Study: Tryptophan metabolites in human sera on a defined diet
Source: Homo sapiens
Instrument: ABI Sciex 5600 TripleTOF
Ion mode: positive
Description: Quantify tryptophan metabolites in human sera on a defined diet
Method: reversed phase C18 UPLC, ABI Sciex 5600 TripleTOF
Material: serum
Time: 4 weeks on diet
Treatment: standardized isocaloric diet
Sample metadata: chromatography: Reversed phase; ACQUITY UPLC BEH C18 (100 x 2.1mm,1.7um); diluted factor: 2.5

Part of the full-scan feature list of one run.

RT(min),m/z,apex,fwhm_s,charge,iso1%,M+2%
13.30,221.176,2.5e2,44,-,-,-
13.30,424.318,2.4e2,30,-,-,-
13.30,409.304,2.2e2,18,-,-,-
13.30,97.110,1.3e2,28,-,-,-
13.34,341.343,2.9e2,18,-,-,-
13.34,493.370,2.9e2,14,-,-,-
13.38,453.395,7.9e2,9,-,-,-
13.38,495.894,7.3e2,12,-,-,-
13.38,470.427,6.1e2,9,-,-,-
13.38,483.360,4.3e2,12,-,-,-
13.38,307.223,3.3e2,21,-,-,-
13.38,384.367,3.1e2,32,-,-,-
13.38,445.421,3.0e2,21,1,36,-
13.38,403.826,2.5e2,44,-,-,-
13.38,447.399,2.3e2,25,-,-,-
13.38,349.227,2.3e2,28,-,-,-
13.38,422.344,1.0e2,12,-,-,-
13.42,451.860,7.5e2,14,-,-,-
13.42,497.406,7.5e2,16,-,-,-
13.42,298.308,6.9e2,9,-,-,-
13.42,473.876,6.5e2,12,-,-,-
13.42,419.363,4.8e2,14,-,-,-
13.42,155.122,4.4e2,30,-,-,-
13.42,455.350,4.1e2,18,-,-,-
13.42,395.376,3.8e2,7,-,-,-
13.42,188.147,2.9e2,21,-,-,-
13.42,440.868,2.6e2,7,-,-,-
13.42,449.348,2.4e2,23,-,-,-
13.42,433.424,2.1e2,28,-,-,-
13.42,349.327,1.6e2,44,-,-,-
13.42,145.136,1.5e2,60,-,-,-
13.46,476.857,7.1e2,9,-,-,-
13.46,399.315,6.8e2,16,1,42,-
13.46,465.364,5.7e2,16,-,-,-
13.46,340.324,5.3e2,37,-,-,-
13.46,463.372,5.0e2,11,-,-,-
13.46,253.244,4.2e2,7,-,-,-
13.46,252.260,4.1e2,16,-,-,-
13.46,255.261,3.3e2,12,-,-,-
13.46,308.257,2.9e2,9,-,-,-
13.46,170.135,2.8e2,21,-,-,-
13.46,408.331,2.8e2,12,-,-,-
13.46,109.111,2.5e2,110,-,-,-
13.46,372.364,2.2e2,23,-,-,-
13.46,153.106,1.8e2,23,-,-,-
13.46,385.353,1.7e2,18,-,-,-
13.49,277.247,6.1e2,25,-,-,-
13.49,332.305,4.7e2,11,-,-,-
13.49,335.276,4.7e2,18,-,-,-
13.49,276.264,4.4e2,11,-,-,-
13.49,326.342,4.0e2,11,-,-,-
13.49,217.218,2.2e2,21,-,-,-
13.49,491.431,2.1e2,16,-,-,-
13.49,420.805,2.0e2,28,-,-,-
13.49,123.128,1.1e2,37,-,-,-
13.53,373.318,7.6e2,14,-,-,-
13.53,211.133,5.1e2,9,-,-,-
13.53,429.382,5.0e2,16,-,-,-
13.53,410.373,3.6e2,9,-,-,-
13.53,251.192,3.4e2,21,-,-,-
13.53,367.251,3.0e2,18,-,-,-
13.53,336.268,2.4e2,14,-,-,-
13.53,149.147,1.8e2,71,-,-,-
13.53,156.153,1.7e2,18,-,-,-
13.53,142.136,1.7e2,23,-,-,-
13.53,189.183,1.5e2,39,-,-,-
13.53,251.155,1.1e2,18,-,-,-
13.57,229.167,7.7e2,14,-,-,-
13.57,429.341,7.3e2,16,-,-,-
13.57,335.267,5.5e2,21,-,-,-
13.57,393.341,4.9e2,28,-,-,-
13.57,179.197,2.9e2,23,-,-,-
13.57,165.180,2.9e2,23,-,-,-
13.57,184.188,2.9e2,25,-,-,-
13.57,241.204,2.8e2,9,-,-,-
13.57,279.411,2.7e2,14,-,-,-
13.57,489.416,2.7e2,23,-,-,-
13.57,435.407,2.4e2,14,-,-,-
13.57,167.159,2.0e2,14,-,-,-
13.57,323.257,1.9e2,25,-,-,-
13.57,170.171,1.8e2,30,-,-,-
13.57,467.432,1.7e2,28,-,-,-
13.57,151.163,1.4e2,18,-,-,-
13.57,301.251,1.1e2,18,-,-,-
13.57,119.095,7.6e1,18,-,-,-
13.61,429.424,6.8e2,16,-,-,-
13.61,324.328,4.7e2,18,-,-,-
13.61,367.288,3.3e2,14,-,-,-
13.61,212.224,3.2e2,14,-,-,-
13.61,455.427,2.4e2,25,-,-,-
13.61,384.373,2.4e2,18,-,-,-
13.61,355.285,2.2e2,16,-,-,-
13.61,343.287,1.3e2,16,-,-,-
13.61,301.179,1.3e2,18,-,-,-
13.61,326.414,1.1e2,11,-,-,-
13.65,494.890,6.2e2,7,-,-,-
13.65,269.242,5.9e2,11,-,-,-
13.65,339.252,5.3e2,11,-,-,-
13.65,441.350,4.1e2,37,-,-,-
13.65,461.379,3.9e2,16,-,-,-
13.65,491.908,3.7e2,9,-,-,-
13.65,449.416,3.5e2,34,-,-,-
13.65,365.236,3.0e2,23,-,-,-
13.65,405.383,2.4e2,16,-,-,-
13.65,447.434,2.0e2,21,-,-,-
13.65,378.310,1.9e2,16,-,-,-
13.65,315.211,1.7e2,14,-,-,-
13.65,368.352,1.7e2,28,-,-,-
13.65,357.849,1.6e2,14,-,-,-
13.65,395.380,1.6e2,14,-,-,-
13.65,334.350,1.0e2,11,-,-,-
13.69,361.315,6.3e2,14,-,-,-
13.69,214.203,5.7e2,11,1,16,-
13.69,469.892,3.3e2,11,-,-,-
13.69,197.174,2.9e2,25,-,-,-
13.69,356.336,1.9e2,14,-,-,-
13.69,242.238,1.1e2,16,-,-,-
13.72,244.218,7.9e2,12,-,-,-
13.72,226.204,5.9e2,14,-,-,-
13.72,198.206,3.4e2,18,-,-,-
13.72,470.395,3.2e2,9,1,37,-
13.72,227.189,2.9e2,23,-,-,-
13.72,447.875,2.7e2,9,2,85,-
13.72,193.178,2.4e2,11,-,-,-
13.72,175.165,2.4e2,32,-,-,-
13.72,209.176,1.9e2,28,-,-,-
13.72,173.151,1.6e2,34,-,-,-
13.72,147.131,1.3e2,21,-,-,-
13.72,371.142,8.6e1,14,-,-,-
13.76,425.862,2.3e2,9,-,-,-
13.76,406.826,2.2e2,14,-,-,-
13.76,183.157,1.7e2,41,-,-,-
13.76,345.316,1.7e2,30,-,-,-
13.76,198.172,1.4e2,11,-,-,-
13.76,81.076,1.3e2,23,-,-,-
13.84,104.116,1.4e2,34,-,-,-
13.88,322.306,7.6e2,7,-,-,-
13.88,255.260,5.9e2,9,-,-,-
13.88,417.818,5.4e2,18,-,-,-
13.88,237.246,5.0e2,11,-,-,-
13.88,459.410,4.9e2,9,-,-,-
13.88,437.424,4.1e2,9,-,-,-
13.88,384.308,3.7e2,9,-,-,-
13.88,341.353,3.5e2,23,-,-,-
13.88,347.331,3.3e2,16,-,-,-
13.88,170.135,3.2e2,14,-,-,-
13.88,495.469,3.2e2,18,-,-,-
13.88,456.358,2.6e2,11,-,-,-
13.88,284.253,2.1e2,16,-,-,-
13.88,420.371,2.1e2,48,-,-,-
13.88,411.380,1.9e2,21,-,-,-
13.88,265.209,1.4e2,14,-,-,-
13.88,483.309,1.3e2,16,-,-,-
13.88,358.349,1.1e2,16,-,-,-
13.88,354.343,9.2e1,16,-,-,-
13.92,471.346,7.2e2,7,-,-,-
13.92,186.168,4.5e2,16,-,-,-
13.92,486.026,4.4e2,7,-,-,-
13.92,484.374,3.9e2,9,-,-,-
13.92,412.322,3.8e2,32,-,-,-
13.92,457.004,2.9e2,11,-,-,-
13.92,284.292,2.8e2,14,-,-,-
13.92,124.975,2.5e2,21,-,-,-
13.92,437.342,2.1e2,16,-,-,-
13.92,339.321,1.9e2,11,-,-,-
13.92,420.808,1.7e2,34,-,-,-
13.92,153.106,1.5e2,14,-,-,-
13.92,310.273,1.3e2,30,-,-,-
13.92,126.972,1.2e2,18,-,-,-
13.92,136.075,1.2e2,37,-,-,-
13.92,344.269,1.1e2,9,-,-,-
13.92,84.003,1.0e2,18,-,-,-
13.95,335.259,5.7e2,21,-,-,-
13.95,313.275,4.6e2,14,-,-,-
13.95,498.918,4.6e2,9,-,-,-
13.95,476.902,4.6e2,11,-,-,-
13.95,184.092,4.0e2,9,-,-,-
13.95,261.249,3.1e2,28,-,-,-
13.95,204.160,3.0e2,9,-,-,-
13.95,453.365,2.2e2,11,-,-,-
13.95,411.391,1.9e2,18,-,-,-
13.95,447.436,1.2e2,14,-,-,-
13.95,416.331,1.0e2,23,-,-,-
13.95,363.294,9.6e1,21,-,-,-
13.99,172.150,6.5e2,9,-,-,-
13.99,446.371,6.3e2,23,-,-,-
13.99,155.122,5.2e2,16,1,19,-
13.99,307.299,3.8e2,11,-,-,-
13.99,364.326,3.5e2,16,-,-,-
13.99,441.994,3.0e2,9,-,-,-
13.99,171.118,1.8e2,14,-,-,-
13.99,295.360,1.7e2,25,-,-,-
13.99,299.256,1.5e2,9,-,-,-
13.99,433.347,1.2e2,21,-,-,-
13.99,188.073,8.6e1,16,-,-,-
13.99,242.310,7.6e1,14,-,-,-
14.03,415.203,6.0e2,7,-,-,-
14.03,425.451,6.0e2,12,1,32,-
14.03,383.341,2.2e2,11,-,-,-
14.03,487.324,2.2e2,14,-,-,-
